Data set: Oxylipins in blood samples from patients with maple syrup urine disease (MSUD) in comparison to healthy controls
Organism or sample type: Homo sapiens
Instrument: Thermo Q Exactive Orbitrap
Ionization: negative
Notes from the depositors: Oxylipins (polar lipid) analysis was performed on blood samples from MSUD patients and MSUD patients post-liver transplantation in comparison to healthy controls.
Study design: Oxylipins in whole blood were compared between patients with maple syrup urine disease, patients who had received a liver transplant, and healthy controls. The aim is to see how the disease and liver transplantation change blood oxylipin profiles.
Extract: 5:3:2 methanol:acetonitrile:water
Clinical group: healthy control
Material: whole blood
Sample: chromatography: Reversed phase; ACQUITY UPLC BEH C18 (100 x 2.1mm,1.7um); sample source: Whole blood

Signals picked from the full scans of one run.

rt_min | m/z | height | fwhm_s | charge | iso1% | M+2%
0.78 | 338.989 | 8.7e6 | 5 | 1 | 8 | 3
0.78 | 348.001 | 5.5e6 | 7 | 1 | 6 | -
0.78 | 426.022 | 4.4e6 | 6 | 1 | 8 | -
0.78 | 369.006 | 3.6e6 | 7 | 1 | 14 | 6
0.78 | 195.810 | 3.3e6 | 5 | - | - | -
0.78 | 352.997 | 3.2e6 | 6 | - | - | -
0.78 | 342.000 | 3.0e6 | 6 | 1 | 12 | -
0.78 | 354.994 | 1.9e6 | 5 | 1 | 23 | 71
0.78 | 261.038 | 1.5e6 | 6 | - | - | -
0.78 | 505.988 | 1.5e6 | 8 | - | - | -
0.78 | 558.064 | 1.3e6 | 5 | 1 | 17 | -
0.78 | 247.093 | 1.0e6 | 6 | 1 | 10 | -
0.78 | 273.073 | 9.0e5 | 5 | - | - | -
0.78 | 290.088 | 8.5e5 | 11 | - | - | -
0.79 | 197.807 | 4.5e6 | 5 | 1 | 3 | 49
0.79 | 302.908 | 1.6e6 | 6 | 1 | 4 | 8
0.79 | 265.955 | 1.4e6 | 5 | - | - | -
0.79 | 130.086 | 9.2e5 | 7 | - | - | -
0.80 | 264.952 | 3.6e7 | 6 | - | - | -
0.80 | 166.974 | 4.3e6 | 6 | 1 | 4 | 1
0.87 | 128.034 | 1.6e7 | 2 | 1 | 6 | -
0.87 | 611.145 | 9.9e6 | 2 | 1 | 23 | 9
0.87 | 191.019 | 7.9e6 | 2 | 1 | 7 | -
0.87 | 117.018 | 3.7e6 | 2 | - | - | -
0.87 | 167.020 | 3.5e6 | 2 | 1 | 6 | -
0.87 | 180.066 | 3.4e6 | 2 | 1 | 10 | -
0.87 | 320.063 | 3.4e6 | 2 | 1 | 11 | -
0.87 | 181.000 | 2.7e6 | 2 | - | - | -
0.87 | 306.077 | 2.7e6 | 2 | 1 | 13 | -
0.87 | 418.129 | 2.6e6 | 2 | 1 | 17 | -
0.87 | 147.029 | 2.4e6 | 2 | - | - | -
0.87 | 373.210 | 1.9e6 | 2 | 1 | 17 | -
0.87 | 420.145 | 1.6e6 | 2 | - | - | -
0.87 | 197.031 | 1.6e6 | 2 | - | - | -
0.87 | 390.134 | 1.4e6 | 2 | 1 | 18 | -
0.87 | 302.052 | 1.3e6 | 2 | - | - | -
0.87 | 290.088 | 1.2e6 | 2 | - | - | -
0.87 | 245.114 | 1.2e6 | 2 | - | - | -
0.87 | 213.026 | 1.2e6 | 2 | - | - | -
0.87 | 364.119 | 1.1e6 | 2 | - | - | -
0.87 | 219.077 | 9.4e5 | 2 | - | - | -
0.87 | 288.120 | 9.3e5 | 2 | - | - | -
0.87 | 119.034 | 9.3e5 | 2 | - | - | -
0.87 | 170.020 | 9.0e5 | 2 | - | - | -
0.88 | 291.084 | 5.1e7 | 9 | 1 | 11 | 2
0.88 | 164.071 | 1.6e7 | 2 | 1 | 9 | -
0.88 | 347.040 | 1.3e7 | 9 | 1 | 10 | 2
0.88 | 203.082 | 1.1e7 | 2 | 1 | 11 | -
0.88 | 103.039 | 8.2e6 | 2 | 1 | 6 | -
0.88 | 130.086 | 8.0e6 | 2 | 1 | 6 | -
0.88 | 187.041 | 2.7e6 | 2 | 1 | 8 | -
0.88 | 131.034 | 1.8e6 | 2 | - | - | -
0.88 | 340.117 | 1.8e6 | 2 | 1 | 14 | -
0.88 | 443.125 | 1.7e6 | 2 | 1 | 18 | -
0.88 | 133.013 | 1.3e6 | 3 | - | - | -
0.88 | 392.150 | 1.2e6 | 2 | - | - | -
0.88 | 201.037 | 1.1e6 | 3 | - | - | -
0.88 | 259.130 | 1.1e6 | 2 | - | - | -
0.88 | 115.002 | 9.6e5 | 2 | - | - | -
0.88 | 715.802 | 9.4e5 | 2 | 2 | 58 | -
0.88 | 229.156 | 9.2e5 | 2 | - | - | -
0.89 | 132.029 | 1.2e6 | 7 | - | - | -
0.89 | 146.045 | 1.1e6 | 7 | - | - | -
0.89 | 195.050 | 9.9e5 | 5 | - | - | -
0.89 | 179.056 | 9.8e5 | 3 | - | - | -
0.89 | 343.995 | 3.7e7 | 22 | 1 | 11 | 2
0.89 | 342.000 | 2.6e6 | 18 | - | - | -
0.89 | 215.032 | 1.8e6 | 4 | - | - | -
0.90 | 348.001 | 6.4e6 | 11 | 1 | 8 | -
0.90 | 369.006 | 6.2e6 | 18 | 1 | 14 | -
0.90 | 215.067 | 1.0e6 | 11 | - | - | -
0.90 | 329.040 | 1.6e6 | 7 | 1 | 13 | -
0.91 | 115.039 | 8.0e6 | 3 | 1 | 6 | -
0.91 | 145.049 | 1.6e6 | 3 | - | - | -
0.92 | 134.893 | 1.2e6 | 7 | - | - | -
0.93 | 338.989 | 4.7e6 | 22 | 1 | 8 | 3
0.93 | 181.050 | 3.0e6 | 3 | 1 | 8 | -
0.93 | 352.997 | 1.3e6 | 30 | - | - | -
0.93 | 347.003 | 1.2e6 | 28 | - | - | -
0.93 | 106.040 | 8.4e6 | 6 | 1 | 6 | -
0.93 | 109.039 | 3.3e6 | 27 | 1 | 6 | -
0.93 | 426.023 | 3.3e6 | 35 | - | - | -
0.93 | 302.908 | 2.0e6 | 14 | - | - | -
0.93 | 313.066 | 2.0e6 | 15 | 1 | 12 | -
0.93 | 136.050 | 1.8e6 | 6 | 1 | 8 | -
0.93 | 150.066 | 1.6e6 | 27 | - | - | -
0.93 | 122.035 | 1.5e6 | 7 | - | - | -
0.93 | 148.051 | 1.4e6 | 6 | 1 | 10 | -
0.93 | 184.985 | 1.1e6 | 26 | - | - | -
0.93 | 217.065 | 1.1e6 | 2 | 1 | 15 | -
0.93 | 132.055 | 1.1e6 | 19 | - | - | -
0.93 | 125.034 | 9.4e5 | 20 | - | - | -
0.93 | 134.035 | 9.3e5 | 7 | - | - | -
0.93 | 121.039 | 8.5e5 | 7 | - | - | -
0.94 | 363.120 | 1.5e6 | 3 | 1 | 17 | -
0.94 | 505.989 | 1.2e6 | 30 | - | - | -
0.94 | 163.062 | 1.1e6 | 6 | - | - | -
0.95 | 142.065 | 3.3e6 | 3 | - | - | -
0.95 | 186.055 | 2.2e6 | 3 | - | - | -
0.97 | 138.055 | 1.4e7 | 2 | - | - | -
